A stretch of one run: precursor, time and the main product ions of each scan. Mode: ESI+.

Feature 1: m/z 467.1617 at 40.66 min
69.071 0.21
210.076 0.84
211.080 0.15
225.066 0.39
327.113 0.24
343.108 0.17
355.107 0.17
371.103 1.00
372.106 0.13
375.123 0.12

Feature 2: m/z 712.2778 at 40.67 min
105.034 0.16
130.065 0.05
146.024 0.05
198.128 0.11
249.066 0.94
250.070 0.06
337.096 0.03
352.108 0.08
380.103 1.00
381.107 0.10

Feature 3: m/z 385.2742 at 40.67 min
105.034 1.00
106.037 0.09
175.112 0.58
198.128 0.06
249.066 0.08
321.258 0.09
339.269 0.08
353.092 0.13
367.127 0.07
367.263 0.14

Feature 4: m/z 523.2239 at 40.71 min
69.071 0.11
184.074 1.00
184.112 0.20
185.077 0.42
186.078 0.29
208.076 0.21
212.107 0.13
419.140 0.15
436.142 0.19
437.150 0.18

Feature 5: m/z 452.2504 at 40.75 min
97.065 0.03
99.045 0.03
105.034 0.13
120.045 0.02
146.024 0.04
249.066 1.00
324.113 0.03
352.108 0.09
380.103 0.51

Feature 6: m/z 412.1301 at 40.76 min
105.034 0.15
120.045 0.02
146.024 0.04
249.066 1.00
250.070 0.10
324.113 0.02
352.108 0.07
380.103 0.27
381.107 0.05

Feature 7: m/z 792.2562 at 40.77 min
105.034 0.17
146.024 0.04
249.066 0.72
250.070 0.04
325.071 0.06
352.108 0.06
380.103 1.00
381.107 0.09
382.120 0.05
412.130 0.04

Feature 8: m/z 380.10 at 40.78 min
69.071 0.04
121.065 0.06
147.044 0.28
149.023 0.06
177.018 0.07
249.066 0.21
269.081 0.04
297.076 0.03
313.071 0.04
325.071 1.00

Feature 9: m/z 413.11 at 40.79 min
105.034 0.27
120.045 0.03
146.024 0.03
249.066 1.00
250.070 0.24
352.108 0.06
353.111 0.02
380.103 0.22
381.107 0.11

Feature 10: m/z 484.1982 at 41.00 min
104.108 0.08
175.112 1.00
176.115 0.11
184.074 0.11
263.071 0.10
291.066 0.11
309.076 0.12
331.133 0.10
369.097 0.09
411.109 0.09

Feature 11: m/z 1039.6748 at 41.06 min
86.097 0.08
104.108 0.73
125.000 0.03
184.074 1.00
258.111 0.02
502.330 0.11
520.340 0.19

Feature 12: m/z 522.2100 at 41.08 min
60.082 0.04
86.097 0.11
87.100 0.03
104.108 0.73
105.111 0.18
125.000 0.03
184.074 1.00
185.077 0.25
186.078 0.04
503.333 0.04

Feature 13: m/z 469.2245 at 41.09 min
69.071 0.15
130.065 1.00
131.069 0.05
172.076 0.19
175.112 0.05
198.128 0.55
240.139 0.04
242.093 0.08
359.150 0.13
401.162 0.18

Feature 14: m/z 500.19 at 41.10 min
173.096 0.10
175.112 1.00
176.115 0.06
191.107 0.09
216.160 0.08
263.070 0.11
291.066 0.10
323.091 0.06
365.102 0.11
367.081 0.06

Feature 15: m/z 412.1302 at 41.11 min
95.050 0.02
105.034 1.00
153.066 0.03
249.066 0.54
250.070 0.05
336.113 0.02
352.108 0.07
353.092 0.07
380.103 0.29
381.107 0.04

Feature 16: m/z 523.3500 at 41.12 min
60.082 0.05
86.097 0.16
104.108 0.85
105.111 0.30
125.000 0.05
184.074 1.00
184.112 0.05
185.077 0.41
186.078 0.31
504.336 0.05

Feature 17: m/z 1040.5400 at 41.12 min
86.097 0.08
104.108 0.77
105.111 0.03
125.000 0.03
184.074 1.00
185.077 0.05
502.330 0.11
503.334 0.03
520.341 0.17
521.344 0.05

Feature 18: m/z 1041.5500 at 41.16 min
86.097 0.08
104.108 0.79
105.111 0.08
125.000 0.03
184.074 1.00
185.077 0.11
502.330 0.08
503.333 0.06
520.341 0.10
521.344 0.10

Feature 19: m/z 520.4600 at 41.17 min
60.082 0.03
86.097 0.10
104.108 0.71
105.111 0.03
125.000 0.03
184.074 1.00
185.077 0.04
502.330 0.04

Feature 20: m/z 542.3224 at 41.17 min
86.097 0.18
95.086 0.03
104.108 1.00
144.045 0.03
146.982 0.25
175.112 0.09
337.273 0.08
439.224 0.03
483.250 0.76
484.254 0.10

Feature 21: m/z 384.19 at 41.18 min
105.034 1.00
106.037 0.46
134.060 0.37
135.064 0.20
249.066 0.72
250.070 0.76
251.072 0.18
278.093 0.25
308.176 0.41
366.125 0.33

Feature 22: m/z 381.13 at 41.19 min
105.034 1.00
134.060 0.37
147.044 0.21
177.019 0.04
249.066 0.93
325.071 0.63
326.074 0.09
338.129 0.04
364.108 0.13
381.133 0.05

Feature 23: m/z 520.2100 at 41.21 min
60.082 0.03
86.097 0.10
104.108 0.72
125.000 0.03
184.074 1.00
258.111 0.02
502.330 0.04

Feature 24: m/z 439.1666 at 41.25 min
69.071 0.18
105.034 0.06
327.113 0.29
343.108 0.22
355.108 0.20
370.095 0.11
371.103 1.00
372.106 0.14
383.103 0.14
439.166 0.06

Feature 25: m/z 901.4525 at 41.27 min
86.097 0.06
104.108 0.69
105.111 0.02
125.000 0.02
184.074 1.00
185.077 0.03
337.273 0.02
502.330 0.08
520.340 0.11

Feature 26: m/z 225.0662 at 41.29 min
95.086 0.03
105.034 0.09
109.102 0.03
149.024 0.04
149.133 0.02
150.027 0.06
165.070 0.11
197.097 0.46
198.100 0.04
225.066 1.00

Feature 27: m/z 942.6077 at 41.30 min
86.097 0.07
104.108 0.80
125.000 0.02
184.074 1.00
502.330 0.11
520.341 0.15

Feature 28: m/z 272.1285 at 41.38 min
69.071 0.03
144.045 0.38
156.045 0.11
167.107 0.05
174.055 0.03
192.139 0.03
204.066 0.04
212.107 1.00
213.111 0.06
237.185 0.04

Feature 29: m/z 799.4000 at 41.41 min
86.097 0.05
120.045 0.03
125.000 0.02
184.074 1.00
185.077 0.04
225.066 0.89
226.070 0.17

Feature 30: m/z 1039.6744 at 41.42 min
86.097 0.08
104.108 0.79
125.000 0.02
184.074 1.00
258.110 0.03
502.330 0.13
520.340 0.20

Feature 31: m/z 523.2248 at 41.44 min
69.071 0.10
86.097 0.14
104.108 0.87
105.111 0.30
184.074 1.00
184.112 0.09
185.077 0.42
186.078 0.31
436.141 0.09
437.150 0.11

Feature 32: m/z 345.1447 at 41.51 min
69.071 0.27
106.029 0.06
130.065 0.09
188.071 0.05
198.128 1.00
199.132 0.07
201.079 0.06
254.118 0.16
269.141 0.13
289.082 0.06

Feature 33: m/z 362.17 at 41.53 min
69.071 0.34
130.065 0.08
188.071 0.08
198.128 1.00
199.132 0.09
254.118 0.09
256.134 0.10
269.141 0.26
285.136 0.13
289.082 0.15

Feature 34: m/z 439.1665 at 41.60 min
69.071 0.18
105.034 0.13
327.113 0.27
343.108 0.22
355.108 0.19
370.095 0.10
371.102 1.00
372.106 0.12
383.103 0.14
439.166 0.06

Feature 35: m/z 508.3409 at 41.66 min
60.082 0.02
69.071 0.04
86.097 0.10
104.108 0.68
175.112 0.03
184.074 1.00
325.274 0.03
371.103 0.07
449.151 0.09
490.331 0.05

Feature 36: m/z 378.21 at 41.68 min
106.029 0.02
120.045 0.04
121.048 0.02
225.066 0.64
226.069 1.00
227.072 0.21

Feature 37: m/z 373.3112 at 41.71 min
81.071 0.38
95.086 1.00
109.102 0.40
123.117 0.32
133.101 0.37
203.180 0.35
255.211 0.42
337.289 0.79
355.300 0.56
373.311 0.54

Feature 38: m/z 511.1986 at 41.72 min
105.034 1.00
184.074 0.11
248.082 0.17
249.066 0.97
250.070 0.09
261.090 0.09
264.077 0.30
266.093 0.09
345.171 0.26
380.103 0.39

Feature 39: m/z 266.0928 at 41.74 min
98.985 0.03
149.060 0.02
225.066 1.00
226.070 0.07
249.066 0.88
250.070 0.07
266.093 0.38

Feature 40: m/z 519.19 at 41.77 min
83.050 0.22
86.097 0.09
104.108 0.65
168.081 0.19
182.097 0.16
184.074 1.00
208.076 0.04
210.092 0.31
234.092 0.03
502.331 0.04

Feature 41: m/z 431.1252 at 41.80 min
60.045 0.07
105.034 1.00
106.037 0.04
146.118 0.12
198.128 0.16
249.066 0.03
310.311 0.04
328.321 0.03
353.092 0.14
381.087 0.11

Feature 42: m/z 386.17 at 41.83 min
58.030 0.03
100.003 0.04
130.065 0.04
132.029 0.26
142.065 0.04
185.071 0.11
186.128 0.08
198.128 1.00
199.131 0.07
256.133 0.18

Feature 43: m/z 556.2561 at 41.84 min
173.096 1.00
184.112 0.17
191.107 0.83
203.035 0.10
212.107 0.18
317.117 0.10
329.117 0.20
345.112 0.15
363.123 0.12
367.108 0.10

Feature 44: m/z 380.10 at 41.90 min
69.071 0.17
83.086 0.06
105.034 0.07
147.044 0.17
149.023 0.06
177.019 0.05
249.066 1.00
250.070 0.08
325.071 0.60
380.103 0.06

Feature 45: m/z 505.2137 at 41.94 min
69.071 0.33
170.060 0.33
182.097 0.27
208.076 1.00
234.092 0.31
381.088 0.28
391.145 0.37
419.140 0.56
436.143 0.69
437.150 0.66

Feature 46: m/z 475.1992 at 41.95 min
72.082 0.05
97.065 0.03
120.045 0.58
146.024 0.13
175.112 0.38
176.115 0.08
237.124 0.05
239.082 1.00
240.085 0.09
299.110 0.03

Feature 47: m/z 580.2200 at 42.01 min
106.029 0.41
120.045 0.34
191.118 0.07
208.076 0.07
225.066 0.22
239.082 1.00
244.134 0.10
344.103 0.21
437.151 0.08
449.152 0.08

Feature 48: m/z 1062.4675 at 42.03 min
170.097 0.11
184.112 0.54
212.107 1.00
213.111 0.07
242.045 0.08
270.040 0.11
282.040 0.06
355.108 0.08
383.103 0.09
451.166 0.11

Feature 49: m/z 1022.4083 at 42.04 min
157.102 0.02
170.097 0.03
175.112 1.00
176.115 0.05
184.112 0.12
212.107 0.23
213.111 0.02
270.040 0.02
383.103 0.02
451.166 0.02

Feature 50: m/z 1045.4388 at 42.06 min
170.097 0.17
184.112 0.77
212.107 1.00
213.111 0.08
242.045 0.12
270.040 0.14
282.040 0.07
355.108 0.09
367.108 0.06
437.151 0.07

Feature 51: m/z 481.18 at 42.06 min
69.071 0.16
173.096 0.72
175.112 0.11
327.113 0.19
337.070 0.11
355.108 0.23
371.102 1.00
372.106 0.13
383.103 0.24
439.166 0.13

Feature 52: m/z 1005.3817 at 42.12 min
170.060 0.05
170.097 0.14
175.112 0.17
184.113 0.71
185.116 0.05
212.107 1.00
213.111 0.09
242.045 0.12
270.040 0.13
282.040 0.07

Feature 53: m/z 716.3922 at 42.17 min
59.050 0.10
170.097 0.08
184.112 0.39
186.128 0.04
212.107 1.00
213.111 0.07
240.102 0.04
242.045 0.07
270.040 0.12
282.040 0.05

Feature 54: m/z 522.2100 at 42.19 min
69.071 0.06
83.050 0.23
170.060 0.06
170.097 0.18
184.112 1.00
212.107 0.99
214.050 0.05
242.045 0.18
270.040 0.13
282.040 0.06

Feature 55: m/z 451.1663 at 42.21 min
97.065 0.28
170.060 0.33
327.113 1.00
339.112 0.34
355.108 0.77
367.107 0.20
382.095 0.69
383.101 0.28
395.175 0.19
451.166 0.31

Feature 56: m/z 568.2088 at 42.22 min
184.112 0.42
195.105 0.60
196.113 0.24
208.076 0.25
212.107 0.44
222.092 0.22
253.110 0.21
262.087 1.00
291.089 0.23
489.182 0.19

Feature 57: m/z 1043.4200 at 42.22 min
83.050 1.00
104.108 0.09
184.074 0.20
184.112 0.34
212.107 0.42
371.102 0.09
383.102 0.06
421.154 0.06
435.135 0.06
453.145 0.04

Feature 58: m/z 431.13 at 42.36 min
95.050 0.02
105.034 1.00
106.037 0.04
177.055 0.02
249.067 0.03
281.092 0.02
353.092 0.15
354.095 0.02
381.087 0.11

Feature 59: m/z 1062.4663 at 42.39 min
83.050 0.07
170.097 0.13
184.074 0.06
184.112 0.54
212.107 1.00
213.111 0.09
242.045 0.08
270.040 0.12
282.040 0.06
437.151 0.05

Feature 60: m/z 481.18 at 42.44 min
69.071 0.18
173.096 0.09
327.112 0.18
355.107 0.23
370.095 0.11
371.103 1.00
372.106 0.14
383.103 0.23
407.114 0.09
439.166 0.12

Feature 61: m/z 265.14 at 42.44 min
81.071 0.05
161.133 0.12
223.064 0.04
225.043 0.10
225.066 0.04
226.043 0.04
229.123 0.06
247.133 0.34
249.066 0.83
265.144 1.00

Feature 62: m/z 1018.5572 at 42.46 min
86.097 0.06
104.108 0.73
125.000 0.03
184.074 1.00
185.077 0.02
212.108 0.03
258.111 0.02
313.274 0.03
478.331 0.12
496.341 0.14

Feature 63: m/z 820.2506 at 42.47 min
105.034 0.32
146.024 0.04
152.071 0.21
249.066 1.00
250.070 0.08
338.105 0.09
352.108 0.08
380.103 0.45
381.109 0.11
382.118 0.07

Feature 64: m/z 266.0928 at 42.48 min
81.071 0.03
95.086 0.04
161.133 0.06
225.067 0.05
229.123 0.04
247.133 0.18
248.137 0.04
249.066 1.00
250.070 0.06
266.093 0.38

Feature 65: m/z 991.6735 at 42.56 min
86.097 0.06
104.108 0.80
105.034 0.02
105.111 0.02
184.074 1.00
258.111 0.03
313.274 0.02
478.330 0.13
496.341 0.25
497.345 0.02

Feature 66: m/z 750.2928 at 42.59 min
95.050 0.02
105.034 1.00
106.037 0.02
153.066 0.21
282.124 0.06
338.187 0.03
353.092 0.27
354.095 0.02
381.087 0.28
413.114 0.07

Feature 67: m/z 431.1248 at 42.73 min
95.086 0.02
97.065 0.03
98.985 0.03
105.034 1.00
106.037 0.03
136.076 0.02
249.066 0.03
353.092 0.15
381.087 0.11
414.301 0.08

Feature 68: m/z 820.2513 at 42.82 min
105.034 0.38
146.024 0.04
249.066 1.00
250.069 0.07
338.105 0.14
352.107 0.06
353.115 0.02
380.103 0.44
381.110 0.09
382.118 0.04

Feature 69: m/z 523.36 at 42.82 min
69.071 0.03
86.097 0.06
120.081 0.04
184.074 1.00
184.112 0.10
185.077 0.09
212.107 0.11
341.092 0.03
409.155 0.02
437.150 0.03

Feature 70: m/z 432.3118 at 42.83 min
97.066 0.04
105.035 0.09
106.038 0.03
123.082 0.04
136.077 0.29
152.072 0.13
396.290 0.03
414.301 1.00
415.305 0.19
432.312 0.20

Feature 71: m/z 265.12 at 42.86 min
131.049 0.18
145.065 0.26
147.044 0.18
161.133 0.14
173.060 0.26
223.112 0.28
229.123 0.14
247.133 0.71
249.066 1.00
265.123 0.54

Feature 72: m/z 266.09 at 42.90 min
131.049 0.08
145.065 0.14
147.044 0.08
173.060 0.11
223.112 0.12
247.133 0.28
248.137 0.08
249.066 1.00
250.070 0.08
266.093 0.40

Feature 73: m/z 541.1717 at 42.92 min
144.045 0.03
157.101 0.04
175.112 1.00
176.115 0.07
184.112 0.13
212.107 0.12

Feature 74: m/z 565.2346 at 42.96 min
69.071 0.13
242.045 0.18
270.040 1.00
327.113 0.13
355.108 0.20
367.108 0.11
382.095 0.14
383.102 0.17
437.151 0.13
451.166 0.23

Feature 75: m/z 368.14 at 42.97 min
120.081 0.13
249.066 0.23
280.108 0.35
281.115 0.05
321.258 0.06
336.170 1.00
337.176 0.16
339.268 0.06
349.253 0.06
368.139 0.39

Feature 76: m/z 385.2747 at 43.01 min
95.086 0.20
107.086 0.16
123.117 0.17
147.117 0.14
307.206 0.14
321.258 0.36
339.268 0.57
349.253 0.44
367.127 0.15
367.263 1.00

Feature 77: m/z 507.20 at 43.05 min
69.071 0.55
189.018 0.14
327.112 0.26
339.086 0.30
355.108 0.35
371.103 1.00
383.102 0.64
407.150 0.18
438.158 0.27
439.165 0.18

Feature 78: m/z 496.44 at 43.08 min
60.045 0.13
86.097 0.09
104.107 0.72
184.074 1.00
212.165 0.10
310.311 0.08
313.274 0.04
328.321 0.11
478.330 0.04
496.437 0.07

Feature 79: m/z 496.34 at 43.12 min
60.045 0.13
86.097 0.10
104.108 0.65
184.074 1.00
185.077 0.03
212.165 0.12
310.311 0.10
313.273 0.03
328.321 0.11
478.330 0.05

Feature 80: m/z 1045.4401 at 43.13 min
184.073 1.00
200.107 0.17
322.107 0.08
341.092 0.17
371.102 0.08
387.097 0.33
399.098 0.15
409.155 0.21
437.150 0.26
455.161 0.14

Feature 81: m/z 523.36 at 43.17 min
69.071 0.44
184.074 0.92
200.107 1.00
322.108 0.38
341.092 0.88
386.090 0.34
387.098 0.78
399.098 0.52
409.155 0.73
437.150 0.55

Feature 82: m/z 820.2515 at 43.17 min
97.065 0.04
105.034 0.44
146.024 0.05
249.066 1.00
250.070 0.07
338.104 0.17
352.108 0.06
380.103 0.62
381.109 0.14
382.119 0.05

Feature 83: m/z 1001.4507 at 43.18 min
158.060 0.20
184.074 1.00
184.112 0.73
226.050 0.46
315.113 0.24
327.112 0.26
343.107 0.72
355.107 0.80
395.175 0.21
423.171 0.45

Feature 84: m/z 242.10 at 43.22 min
88.076 0.04
95.086 0.03
109.102 0.03
123.081 0.03
182.097 0.05
196.112 0.04
200.201 1.00
201.205 0.20
210.076 0.42
225.066 0.05

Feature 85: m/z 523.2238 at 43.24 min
69.071 0.44
184.074 0.53
200.107 0.87
322.107 0.38
341.092 1.00
386.090 0.35
387.098 0.81
399.098 0.51
409.155 0.77
437.150 0.50

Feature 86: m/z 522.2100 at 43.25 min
69.071 0.34
184.074 1.00
200.107 0.87
322.107 0.36
341.092 0.86
386.090 0.30
387.098 0.67
399.098 0.46
409.155 0.68
437.150 0.46

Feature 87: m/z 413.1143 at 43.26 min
105.034 1.00
225.115 0.19
226.118 0.04
249.066 0.13
279.113 0.07
306.088 0.09
321.111 0.31
322.114 0.10
335.273 0.04
353.092 0.07

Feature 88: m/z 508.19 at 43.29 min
69.071 0.19
120.081 1.00
224.071 0.46
327.113 0.10
339.086 0.10
355.107 0.13
371.103 0.36
372.106 0.12
383.102 0.19
384.106 0.08

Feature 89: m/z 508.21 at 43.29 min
69.071 0.17
120.081 1.00
224.071 0.45
327.113 0.07
339.086 0.07
355.108 0.10
371.103 0.27
372.106 0.11
383.102 0.15
384.106 0.07

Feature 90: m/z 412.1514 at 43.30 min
105.034 0.67
225.115 0.52
226.050 0.04
249.066 0.27
279.113 0.22
306.088 0.26
321.111 1.00
322.114 0.09
353.092 0.06
380.104 0.07

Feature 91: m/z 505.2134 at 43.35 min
69.071 0.56
208.076 0.82
234.092 0.50
381.088 0.45
391.145 0.43
393.124 0.40
409.156 0.40
419.140 0.84
436.143 0.75
437.150 1.00

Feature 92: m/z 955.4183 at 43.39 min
104.108 0.40
184.074 0.74
200.107 0.69
341.092 0.55
387.098 1.00
399.098 0.51
409.155 0.60
436.143 0.30
437.151 0.99
455.162 0.43

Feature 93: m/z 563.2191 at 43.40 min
83.050 0.54
184.074 0.21
198.092 0.05
434.127 0.17
435.134 0.08
447.135 0.05
448.142 0.07
488.174 0.10
503.197 1.00
504.201 0.22

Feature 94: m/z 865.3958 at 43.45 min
69.071 0.09
147.045 0.05
309.076 1.00
310.079 0.05
321.076 0.15
365.139 0.55
366.142 0.04
377.139 0.90
378.143 0.08
433.203 0.06

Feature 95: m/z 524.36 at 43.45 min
69.071 0.19
104.108 0.68
144.045 0.67
184.074 1.00
185.077 0.27
200.107 0.29
212.107 0.19
341.092 0.23
387.097 0.22
409.155 0.17

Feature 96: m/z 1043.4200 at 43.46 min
86.097 0.08
104.108 0.69
184.074 1.00
407.140 0.08
423.135 0.09
435.135 0.16
452.138 0.11
453.146 0.11
504.346 0.11
522.357 0.12

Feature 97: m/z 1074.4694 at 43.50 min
184.113 1.00
185.116 0.07
367.108 0.07
407.141 0.08
423.135 0.07
435.136 0.15
437.151 0.08
452.138 0.11
453.145 0.14
521.209 0.08

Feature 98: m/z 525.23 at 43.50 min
104.108 0.81
105.111 0.28
144.045 0.79
145.048 0.36
184.074 1.00
185.077 0.41
186.078 0.25
212.107 0.21
342.096 0.18
410.159 0.18

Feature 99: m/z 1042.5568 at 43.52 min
86.097 0.08
104.108 0.73
184.074 1.00
407.140 0.09
423.135 0.08
435.135 0.17
452.138 0.09
453.144 0.12
504.346 0.11
522.356 0.12

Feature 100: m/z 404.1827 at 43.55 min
69.071 0.04
120.045 0.85
121.048 0.04
198.128 1.00
199.131 0.10
225.115 0.05
239.118 0.17
256.133 0.10
257.141 0.03
285.136 0.17

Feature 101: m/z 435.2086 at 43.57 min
69.071 0.22
147.044 0.18
148.048 0.11
309.076 0.47
310.079 1.00
311.082 0.26
322.079 0.21
366.142 0.17
378.142 0.33
379.145 0.12

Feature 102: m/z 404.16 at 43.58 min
69.071 0.04
97.065 0.03
120.045 0.82
130.065 0.03
198.128 1.00
199.131 0.10
225.115 0.06
239.118 0.16
256.133 0.09
285.136 0.16

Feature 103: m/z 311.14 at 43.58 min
59.050 0.03
69.071 0.03
81.071 0.02
95.086 0.03
197.120 0.04
225.115 1.00
226.118 0.09
255.077 0.08
296.116 0.19
311.139 0.15

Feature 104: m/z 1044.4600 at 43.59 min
86.097 0.07
104.108 0.71
184.074 1.00
185.077 0.08
407.140 0.06
435.135 0.11
452.138 0.06
453.145 0.08
504.346 0.09
522.357 0.11

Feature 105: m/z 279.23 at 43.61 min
57.071 0.06
67.055 0.09
81.071 0.13
95.086 0.15
109.102 0.05
123.117 0.02
135.117 0.03
149.023 1.00
150.027 0.06
279.232 0.02

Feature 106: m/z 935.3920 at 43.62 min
182.097 0.24
208.076 1.00
222.091 0.16
224.107 0.23
234.092 0.52
250.087 0.17
447.135 0.22
448.142 0.27
485.186 0.19
503.198 0.43

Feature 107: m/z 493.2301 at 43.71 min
198.128 0.15
200.071 0.12
240.139 0.11
268.134 0.14
279.113 0.16
280.121 0.11
284.129 0.21
311.139 1.00
312.143 0.10
353.150 0.18

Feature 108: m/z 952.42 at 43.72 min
208.076 0.67
234.092 0.35
309.076 0.72
365.138 0.64
377.138 1.00
407.140 0.17
433.202 0.17
435.135 0.19
447.136 0.17
503.197 0.47

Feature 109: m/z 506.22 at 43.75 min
69.071 0.30
208.076 0.12
327.113 0.24
343.108 0.10
355.108 0.33
371.103 1.00
382.095 0.12
383.103 0.56
438.158 0.27
439.166 0.16

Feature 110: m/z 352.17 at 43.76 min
59.050 0.09
74.097 0.03
123.081 0.03
268.108 0.03
284.103 0.06
296.103 0.55
297.107 0.06
309.146 0.03
337.143 0.03
352.166 1.00

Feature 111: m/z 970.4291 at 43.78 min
367.108 0.42
407.140 0.60
423.135 0.50
434.128 0.35
435.135 1.00
452.138 0.98
453.145 0.87
463.167 0.39
465.146 0.49
521.208 0.68

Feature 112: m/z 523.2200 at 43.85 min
86.097 0.10
104.108 0.68
105.111 0.04
144.045 0.05
184.074 1.00
184.112 0.05
185.077 0.06
212.107 0.06
224.107 0.05
226.050 0.05

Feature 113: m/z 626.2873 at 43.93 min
366.099 0.36
367.108 0.78
379.108 0.67
408.111 0.58
423.171 0.41
424.107 1.00
425.112 0.36
435.171 0.51
437.114 0.44
443.124 0.35

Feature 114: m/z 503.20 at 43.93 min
182.097 0.37
194.097 0.21
196.113 0.22
208.076 1.00
222.092 0.32
224.107 0.27
234.092 0.78
250.087 0.26
447.135 0.15
503.198 0.22

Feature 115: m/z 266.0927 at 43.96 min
98.985 0.13
225.066 0.05
249.066 1.00
250.070 0.07
266.093 0.40

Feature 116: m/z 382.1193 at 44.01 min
77.039 0.02
95.050 0.03
105.034 1.00
106.037 0.04
134.060 0.40
249.066 0.90
250.070 0.08
338.129 0.04
364.108 0.13
382.119 0.29

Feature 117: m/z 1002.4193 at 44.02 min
175.112 0.13
215.071 0.28
243.066 0.22
255.066 0.13
377.103 0.19
393.128 0.13
437.151 0.21
445.166 0.33
463.176 1.00
505.214 0.16

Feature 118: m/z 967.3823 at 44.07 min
175.112 0.31
215.071 1.00
243.066 0.64
261.077 0.31
377.102 0.33
379.191 0.31
393.132 0.31
437.151 0.33
445.165 0.33
463.176 0.75

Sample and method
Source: Aspergillus terreus
MS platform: Q Exactive
Study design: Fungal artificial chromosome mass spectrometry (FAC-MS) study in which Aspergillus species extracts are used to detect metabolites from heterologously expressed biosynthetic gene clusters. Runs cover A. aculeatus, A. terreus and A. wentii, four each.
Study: FAC-MS A terreus
Repository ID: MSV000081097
